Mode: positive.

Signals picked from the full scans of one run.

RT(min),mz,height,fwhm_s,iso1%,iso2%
1.72,274.965,5.3e3,52,-,-
1.72,204.045,4.7e3,51,24,-
1.72,220.023,1.5e4,51,-,-
1.72,158.962,5.5e3,10,-,-
1.74,108.536,6.0e3,49,-,-
1.75,290.944,1.5e4,44,-,-
1.75,290.086,5.2e3,4,-,-
1.76,160.987,1.8e4,53,-,-
1.77,134.117,2.2e4,8,6,-
1.78,334.026,5.7e3,3,27,-
1.78,250.080,4.8e3,9,12,-
1.78,293.073,1.1e4,3,12,-
1.79,262.163,7.9e3,2,-,-
1.79,188.066,4.0e4,3,-,-
1.79,137.046,3.4e4,3,5,-
1.79,275.077,3.1e4,3,-,-
1.79,291.051,1.5e4,2,-,-
1.79,159.027,8.7e3,3,-,-
1.79,920.274,6.0e3,3,72,-
1.84,297.106,5.2e3,2,-,-
1.85,246.206,6.6e3,2,-,-
1.85,272.933,5.0e3,16,-,-
1.85,192.065,1.5e4,2,10,-
1.85,209.091,8.5e3,2,-,-
1.85,146.059,8.5e3,2,-,-
1.86,167.012,9.8e3,24,-,-
1.86,239.966,5.0e3,2,-,-
1.86,299.154,1.2e4,2,-,-
1.86,351.164,6.1e3,2,35,-
1.87,630.083,1.9e4,2,18,-
1.87,346.033,1.9e4,2,23,-
1.87,355.038,1.6e4,2,23,-
1.87,542.067,1.6e4,2,17,-
1.87,327.060,1.5e4,2,-,-
1.87,136.062,1.3e4,3,-,-
1.87,668.032,8.8e3,2,-,-
1.87,278.071,5.7e3,2,-,-
1.87,334.520,5.7e3,2,-,-
1.87,388.009,5.7e3,2,31,-
1.87,338.048,5.4e3,2,26,-
1.88,653.112,1.4e4,2,-,-
1.88,112.050,1.2e4,3,-,-
1.88,268.103,4.8e3,4,-,-
1.88,354.030,1.4e4,2,27,-
1.88,335.056,5.2e3,1,22,-
1.88,556.002,4.9e3,3,-,-
1.89,152.056,2.3e4,2,-,-
1.89,153.041,1.6e4,2,-,-
1.89,669.106,1.5e4,2,20,5
1.89,992.294,4.6e3,4,88,-
1.89,479.580,1.2e4,2,30,-
1.89,307.064,8.5e3,2,-,-
1.89,498.553,7.5e3,2,39,-
1.90,310.176,7.4e3,7,-,-
1.90,636.755,4.5e3,3,-,-
1.91,263.068,2.0e4,2,-,-
1.91,654.095,8.0e3,2,22,9
1.91,572.138,2.1e4,2,-,-
1.91,267.029,1.9e4,3,-,-
1.91,333.990,1.6e4,3,-,-
1.91,204.033,1.4e4,3,-,-
1.91,234.059,1.2e4,3,21,-
1.91,302.002,1.2e4,3,-,-
1.91,453.064,1.1e4,2,19,-
1.91,534.191,8.9e3,2,25,-
1.91,391.094,8.4e3,2,-,-
1.91,245.061,8.1e3,3,12,-
1.91,286.574,7.2e3,2,-,-
1.91,388.084,7.0e3,2,41,-
1.91,352.000,4.9e3,3,-,-
1.91,467.080,4.6e3,2,-,-
1.92,95.049,5.4e4,3,5,-
1.92,118.066,5.2e4,2,-,-
1.92,120.336,3.8e4,2,-,-
1.92,149.059,3.2e4,3,9,-
1.92,102.046,2.3e4,2,-,-
1.92,91.054,2.0e4,2,7,-
1.92,119.072,1.7e4,2,-,-
1.92,131.049,1.5e4,2,-,-
1.92,188.068,1.1e4,2,-,-
1.92,93.070,1.0e4,3,14,-
1.92,77.038,9.5e3,2,-,-
1.92,247.128,6.3e3,2,-,-
1.92,233.552,5.5e3,2,-,-
1.92,272.021,5.5e3,3,-,-
1.92,117.056,5.0e3,3,-,-
1.92,550.118,6.5e3,2,-,-
1.92,439.596,5.2e3,2,-,-
1.93,573.143,1.3e4,2,19,-
1.93,589.138,1.1e4,2,22,-
1.93,279.092,7.8e3,95,-,-
1.93,306.051,9.8e3,2,23,-
1.94,462.104,5.2e3,2,-,-
1.94,336.069,2.8e4,2,12,7
1.94,367.149,2.3e4,2,17,-
1.94,617.203,1.4e4,1,-,-
1.94,298.115,1.1e4,1,-,-
1.94,472.282,6.8e3,2,46,-
1.94,357.248,5.9e3,2,-,-
1.94,440.091,5.0e3,2,31,-
1.95,244.165,6.3e3,3,-,-
1.95,483.276,5.7e3,3,61,-
1.96,236.070,6.2e3,3,-,-
1.96,483.270,5.2e3,2,67,-
1.97,240.102,1.6e4,2,17,-
1.97,262.083,6.0e3,2,-,-
1.97,250.093,3.0e4,2,-,-
1.97,263.596,1.3e4,2,26,-
1.97,136.062,1.2e4,3,-,-
1.97,342.165,8.6e3,2,-,-
1.98,488.235,5.9e4,2,17,-
1.98,574.127,1.4e4,2,18,-
1.98,306.540,5.3e3,2,31,-
1.98,310.127,5.7e3,3,-,-
1.99,305.085,2.1e4,2,12,-
1.99,134.116,8.7e3,122,-,-
1.99,408.222,6.3e3,2,41,-
1.99,282.119,4.7e3,2,-,-
1.99,265.080,1.0e4,3,-,-
1.99,509.218,9.6e3,2,47,-
1.99,137.044,4.7e3,2,-,-
1.99,487.237,4.5e3,2,51,-
2.00,236.073,6.4e3,14,-,-
2.01,364.875,2.6e4,2,59,-
2.01,546.803,7.5e3,2,50,-
2.02,273.955,2.6e4,25,-,-
2.02,88.954,2.1e4,1,-,-
2.02,198.942,1.6e4,2,-,-
2.02,336.069,1.5e4,1,-,-
2.02,280.099,1.1e4,2,-,-
2.02,188.919,1.1e4,1,-,-
2.02,88.023,1.0e4,1,-,-
2.02,350.838,7.8e3,2,-,-
2.02,77.039,6.3e3,1,-,-
2.02,100.112,6.1e3,1,-,-
2.02,578.796,5.1e3,1,-,-
2.02,381.699,8.5e3,2,-,-
2.04,427.225,2.8e4,2,41,-
2.04,315.677,8.4e3,2,40,-
2.04,326.144,7.7e3,2,-,-
2.06,472.240,1.5e4,2,-,-
2.06,274.965,4.5e3,59,-,-
2.06,247.128,6.6e3,2,-,-
2.06,390.213,5.1e3,2,-,-
2.07,311.124,4.7e3,2,-,-
2.07,118.122,7.2e3,22,-,-
2.07,358.693,5.7e3,2,43,-
2.08,185.022,1.5e4,65,-,-
2.08,295.127,1.2e4,2,15,-
2.08,360.201,7.4e3,2,54,-
2.09,290.944,1.1e4,25,-,-
2.10,427.141,1.1e4,2,22,-
2.11,195.121,1.1e4,2,-,-
2.11,233.077,6.8e3,2,-,-
2.12,220.117,3.0e4,2,-,-
2.12,242.097,8.7e3,2,-,-
2.14,334.112,1.4e4,2,13,-
2.14,180.088,5.3e3,2,-,-
2.15,384.116,5.0e4,2,13,-
2.16,424.194,7.1e3,3,38,-
2.16,521.269,6.1e3,2,57,-
2.16,406.200,4.5e3,2,45,-
2.16,247.128,2.5e4,2,-,-
2.16,239.966,7.1e3,12,-,-
2.16,347.847,7.0e3,2,-,-
2.16,450.262,5.3e3,2,49,-
2.16,461.251,5.3e3,2,-,-
2.16,201.123,4.8e3,3,-,-
2.16,231.907,4.6e3,14,-,-
2.17,139.018,1.5e4,120,-,-
2.18,128.019,2.2e4,109,-,-
2.19,315.045,1.2e4,2,-,-
2.19,317.042,6.0e3,2,-,-
2.19,275.104,4.4e3,2,-,-
2.19,253.124,1.6e4,2,-,-
2.19,408.882,1.1e4,2,70,-
2.19,289.153,5.4e3,2,-,-
2.20,257.979,1.2e4,18,-,-
2.20,207.110,1.1e4,2,11,-
2.20,202.013,7.2e3,114,-,-
2.22,334.158,1.1e4,2,18,-
2.23,297.169,4.2e4,2,30,-
2.23,233.159,1.5e4,3,13,-
2.23,337.130,7.3e3,2,16,-
2.23,593.329,7.2e3,2,28,-
2.23,446.261,5.5e3,2,26,-
2.23,417.244,4.1e4,2,16,-
2.23,729.412,1.5e4,2,37,10
2.23,630.347,7.5e3,2,27,-
2.23,472.756,6.4e3,2,53,-
2.23,356.205,5.3e3,2,34,-
2.24,517.260,2.0e4,2,19,4
2.24,384.184,1.7e4,2,38,-
2.24,430.701,6.7e3,2,52,-
2.24,256.459,5.1e3,3,-,-
2.24,485.358,2.8e4,2,23,3
2.25,302.195,2.9e4,2,14,-
2.25,243.184,7.9e3,2,28,-
2.25,621.758,6.5e3,2,63,-
2.25,588.788,4.6e3,2,59,-
2.26,586.336,8.4e3,2,56,-
2.26,226.040,4.6e3,1,-,-
2.27,391.228,3.1e4,2,64,-
2.27,266.648,5.5e3,2,-,-
2.27,532.284,4.4e3,2,24,-
2.27,296.133,8.4e3,2,-,-
2.27,229.152,8.3e3,2,-,-
2.27,270.191,4.6e3,3,-,-
2.28,476.757,1.1e4,2,49,-
2.28,318.176,7.6e3,2,50,-
2.28,70.012,5.9e3,116,-,-
2.29,181.071,4.4e3,2,-,-
2.29,340.683,8.9e3,3,-,-
2.29,500.924,4.8e3,3,74,-
2.29,446.262,4.6e3,4,-,-
2.30,142.976,1.6e4,24,-,-
2.30,230.141,5.1e3,3,-,-
2.30,277.103,4.4e3,2,-,-
2.30,239.149,1.6e4,2,-,-
2.30,320.079,6.3e3,5,-,-
2.31,298.097,4.8e4,5,12,4
2.31,136.062,1.4e4,5,6,-
2.31,341.186,8.4e3,2,-,-
2.32,239.966,8.7e3,10,-,-
2.32,375.188,6.6e3,3,-,-
2.33,346.223,8.5e3,2,-,-
2.33,348.176,7.0e3,3,-,-
2.34,485.357,3.4e4,2,23,4
2.34,148.111,1.0e4,2,-,-
2.34,229.155,9.1e3,5,-,-
2.34,276.181,4.4e3,2,-,-
2.34,170.060,4.5e4,2,11,-
2.34,188.318,3.4e4,2,-,-
2.34,289.049,3.3e4,2,15,-
2.34,159.092,2.9e4,2,-,-
2.34,143.072,2.7e4,1,-,-
2.34,132.081,2.4e4,2,13,-
2.34,227.078,2.1e4,2,-,-
2.34,115.053,2.1e4,2,12,-
2.34,243.184,1.6e4,3,-,-
2.34,142.065,1.5e4,2,-,-
2.34,306.039,1.3e4,2,10,-
2.34,243.044,1.3e4,2,-,-
2.34,447.132,1.2e4,2,23,-
2.34,622.326,9.9e3,2,38,-
2.34,145.083,9.3e3,2,-,-
2.34,284.068,8.9e3,3,-,-
2.34,622.073,8.3e3,2,88,-
2.34,160.076,6.0e3,2,-,-
2.34,498.063,4.8e3,3,-,-
2.34,193.521,4.6e3,2,-,-
2.34,341.012,4.5e3,2,-,-
2.35,117.057,2.3e4,2,-,-
2.35,130.064,1.6e4,2,-,-
2.35,373.000,1.1e4,3,16,-
2.35,284.071,9.0e3,2,12,-
2.35,302.082,8.7e3,3,-,-
2.35,178.134,7.9e3,3,-,-
2.35,261.143,7.7e3,2,-,-
2.35,273.071,5.2e3,2,-,-
2.36,590.314,9.4e3,2,-,-
2.36,416.249,6.6e3,2,43,-
2.36,590.059,6.0e3,2,85,-
2.37,708.357,8.7e3,2,46,-
2.37,566.890,6.6e3,2,-,-
2.37,708.107,6.3e3,2,109,-
2.37,567.089,4.8e3,3,-,-
2.38,734.300,2.2e4,2,28,10
2.38,386.627,1.6e4,2,34,-
2.38,577.259,3.6e4,2,26,4
2.38,441.331,7.3e3,2,22,-
2.38,475.254,5.8e3,3,67,-
2.38,475.506,5.5e3,3,-,-
2.39,475.502,7.0e3,2,-,-
2.39,633.330,6.2e3,2,99,-
2.39,231.907,5.3e3,9,-,-
2.39,221.172,4.4e3,2,-,-
2.39,281.113,9.6e3,2,-,-
2.39,682.039,4.9e3,2,109,-
2.40,534.290,9.2e3,2,87,-
2.40,400.971,5.0e3,2,41,-
2.40,401.219,4.6e3,2,25,-
2.40,692.043,5.3e3,2,122,-
2.41,437.261,2.7e4,2,40,-
2.41,459.244,4.8e3,2,42,-
2.41,590.306,4.9e3,3,28,-
2.42,261.143,2.6e4,3,-,-
2.43,442.557,1.8e4,2,71,-
2.43,384.771,8.2e3,2,49,-
2.43,547.619,5.7e3,2,-,-
2.43,718.305,5.1e3,2,29,-
2.44,283.175,2.6e4,2,22,-
2.44,169.045,7.6e3,122,-,-
2.44,585.373,4.5e3,2,-,-
2.45,686.317,1.2e4,2,-,-
2.45,362.636,6.3e3,2,35,-
2.46,316.212,2.5e4,2,15,-
2.46,155.154,2.1e4,2,10,-
2.46,231.907,5.4e3,2,-,-
2.47,257.975,1.1e4,2,-,-
2.48,257.979,1.1e4,4,-,-
2.48,239.966,9.5e3,8,-,-
2.48,434.873,7.7e3,2,65,-
2.48,547.951,6.3e3,3,98,-
2.48,651.807,6.2e3,2,67,-
2.48,218.151,5.5e3,83,-,-
2.48,506.265,5.0e3,3,64,-
2.48,506.517,4.7e3,2,-,-
2.48,461.248,4.9e3,2,90,-
2.49,301.119,1.4e4,4,-,-
2.49,458.553,1.3e4,3,74,-
2.49,687.322,7.7e3,4,69,-
2.49,477.559,8.8e3,2,75,-
2.50,384.771,9.3e3,3,49,-
2.50,760.880,1.1e4,2,77,-
2.50,520.242,1.0e4,2,77,-
2.50,174.021,7.4e3,2,-,-
2.50,779.854,5.7e3,2,73,-
2.51,197.172,1.0e4,115,-,-
2.51,268.656,4.6e3,2,-,-
2.51,465.232,4.5e3,2,-,-
2.52,298.044,5.2e4,1,-,-
2.52,362.889,2.8e4,1,-,-
2.52,88.954,2.1e4,2,-,-
2.52,188.920,1.3e4,2,-,-
2.52,318.877,1.1e4,1,-,-
2.52,120.081,7.4e3,1,-,-
2.52,88.022,7.3e3,1,-,-
2.52,100.113,5.2e3,1,-,-
2.52,167.012,2.0e4,122,-,-
2.52,269.126,1.3e4,2,-,-
2.52,188.068,5.2e3,3,-,-
2.53,585.374,1.2e4,2,35,-
2.53,407.220,4.6e3,3,-,-
2.54,765.368,4.4e4,2,78,-
2.54,523.233,3.0e4,2,77,-
2.54,392.676,1.9e4,2,41,-
2.54,784.346,9.4e3,2,71,-
2.54,535.881,7.9e3,2,77,-
2.54,517.907,7.9e3,2,79,-
2.54,776.360,4.9e3,3,79,-
2.54,392.929,1.5e4,3,-,-
2.54,295.128,8.1e3,2,14,-
2.54,279.092,7.3e3,25,-,-
2.55,396.872,2.3e4,2,57,-
2.55,594.803,7.7e3,2,71,-
2.55,820.901,4.7e3,2,93,-
2.56,130.158,9.2e3,3,-,-
2.56,349.184,5.5e4,2,15,-
2.56,327.200,3.6e4,2,12,-
2.56,344.227,2.6e4,2,14,-
2.56,365.155,5.0e3,2,-,-
2.57,481.221,6.5e3,2,52,-
2.57,147.091,5.1e3,3,-,-
2.58,547.759,1.2e4,2,52,-
2.58,653.323,5.0e3,1,44,-
2.58,463.909,7.6e3,2,75,-
2.59,358.198,8.6e3,2,-,-
2.59,526.291,5.4e3,2,-,-
2.59,526.043,4.8e3,2,61,-
2.60,583.278,1.2e4,2,50,-
2.60,246.170,1.9e4,2,13,-
2.60,456.232,5.0e3,2,-,-
2.61,770.732,2.4e4,2,-,-
2.61,660.628,1.9e4,2,-,-
2.61,661.059,1.5e4,2,-,-
2.61,578.303,1.2e4,2,-,-
2.61,578.428,1.1e4,3,-,-
2.61,924.677,1.0e4,3,-,-
2.61,578.178,9.2e3,3,50,-
2.61,660.486,7.2e3,2,32,-
2.61,594.438,5.1e3,3,-,-
2.61,452.730,4.8e3,3,42,-
2.61,950.289,4.5e3,3,-,-
2.61,710.220,5.9e4,2,-,-
2.61,709.791,5.4e4,2,6,-
2.61,827.920,4.8e4,2,130,-
2.61,828.425,4.3e4,2,-,-
2.61,710.362,3.4e4,2,-,-
2.61,621.320,2.7e4,2,-,-
2.61,621.445,2.6e4,2,-,-
2.61,660.775,2.4e4,2,-,-
2.61,660.917,2.2e4,2,-,-
2.61,993.704,2.1e4,2,-,-
2.61,993.504,2.1e4,2,11,-
2.61,709.648,2.0e4,2,42,-
2.61,621.570,1.9e4,2,-,-
2.61,621.195,1.9e4,2,64,-
2.61,710.506,1.8e4,2,-,-
2.61,827.754,1.7e4,2,84,-
2.61,770.566,1.6e4,3,112,-
2.61,993.302,1.6e4,2,35,-
2.61,993.905,1.5e4,2,-,-
2.61,679.068,1.3e4,3,-,-
2.61,679.210,1.3e4,2,-,-
2.61,771.065,1.3e4,3,-,-
2.61,834.410,1.2e4,3,76,-
2.61,792.076,1.2e4,3,74,-
2.61,678.923,9.8e3,3,-,-
2.61,679.352,9.7e3,2,-,-
